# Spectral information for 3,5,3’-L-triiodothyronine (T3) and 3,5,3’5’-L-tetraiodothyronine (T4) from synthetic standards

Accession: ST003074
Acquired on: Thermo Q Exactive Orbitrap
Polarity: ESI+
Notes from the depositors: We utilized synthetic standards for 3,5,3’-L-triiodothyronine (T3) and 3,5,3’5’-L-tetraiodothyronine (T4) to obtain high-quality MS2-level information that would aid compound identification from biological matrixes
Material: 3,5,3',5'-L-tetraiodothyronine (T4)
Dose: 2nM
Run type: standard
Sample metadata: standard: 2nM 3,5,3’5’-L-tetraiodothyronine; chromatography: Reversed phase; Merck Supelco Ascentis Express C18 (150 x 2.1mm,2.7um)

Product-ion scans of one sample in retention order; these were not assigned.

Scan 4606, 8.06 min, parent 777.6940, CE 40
strong (>30%): 131.9479 141.9344 174.8132 308.8763 504.5830 607.6420

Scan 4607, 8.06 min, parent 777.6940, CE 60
strong (>30%): 105.0310 252.0886 272.3032 319.6842 731.7658 735.6229

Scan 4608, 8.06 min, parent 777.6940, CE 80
strong (>30%): 142.8357 152.1513 226.8613 254.3156 392.2600 440.6816 584.7733 593.5448 639.4600

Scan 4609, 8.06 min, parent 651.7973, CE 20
strong (>30%): 507.8657 605.7914
medium (5-30%): 592.7582 634.7676 651.7969
weak (<5%): 74.0449 630.8118

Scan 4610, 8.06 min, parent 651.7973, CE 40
strong (>30%): 184.0519 198.0674 208.0515 210.0685 225.0787 226.0624 254.0571 334.9555 335.9639 362.9507 437.8596 451.8770 478.8892
medium (5-30%): 106.8496 197.0591 209.0597 450.8676 461.8562 465.8559 479.8733

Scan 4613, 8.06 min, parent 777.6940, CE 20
strong (>30%): 57.2153 65.3300 78.7675 91.6435 99.3855 120.0451 124.7824 263.4692 282.6431 758.2720

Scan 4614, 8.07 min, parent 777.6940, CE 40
strong (>30%): 64.0781 74.9806 145.0686 329.2925 436.2609 522.6028 681.3573 742.5853

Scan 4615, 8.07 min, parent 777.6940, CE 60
strong (>30%): 54.2845 59.5841 74.4930 82.5027 91.6443 283.3846 290.6496 314.4943 505.0901 705.0267

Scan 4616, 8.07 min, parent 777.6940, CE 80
strong (>30%): 73.8861 135.9455 261.9496 262.2677

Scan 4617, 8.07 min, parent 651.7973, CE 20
strong (>30%): 507.8652 605.7922
medium (5-30%): 588.7680 592.7557 634.7691 651.7972
weak (<5%): 69.9398 265.0148 299.8037 434.3622 462.8705 507.8028

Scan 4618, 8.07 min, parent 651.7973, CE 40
strong (>30%): 184.0519 198.0670 208.0522 210.0672 225.0781 226.0618 254.0573 334.9541 335.9633 362.9500 437.8620 461.8626 465.8555 478.8884
medium (5-30%): 197.0601 352.9675 380.9609 450.8698 451.8730 477.8799 479.8684 507.8699

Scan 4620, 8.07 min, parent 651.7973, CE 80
strong (>30%): 128.0619 152.0617 181.0646 184.0517 197.0595
medium (5-30%): 115.0536 141.0695 153.0695 154.0651 155.0490 156.0568 168.0568 169.0647 196.0764 198.0670 208.0519 211.0387 224.0701 315.2398 395.0515
weak (<5%): 65.9555
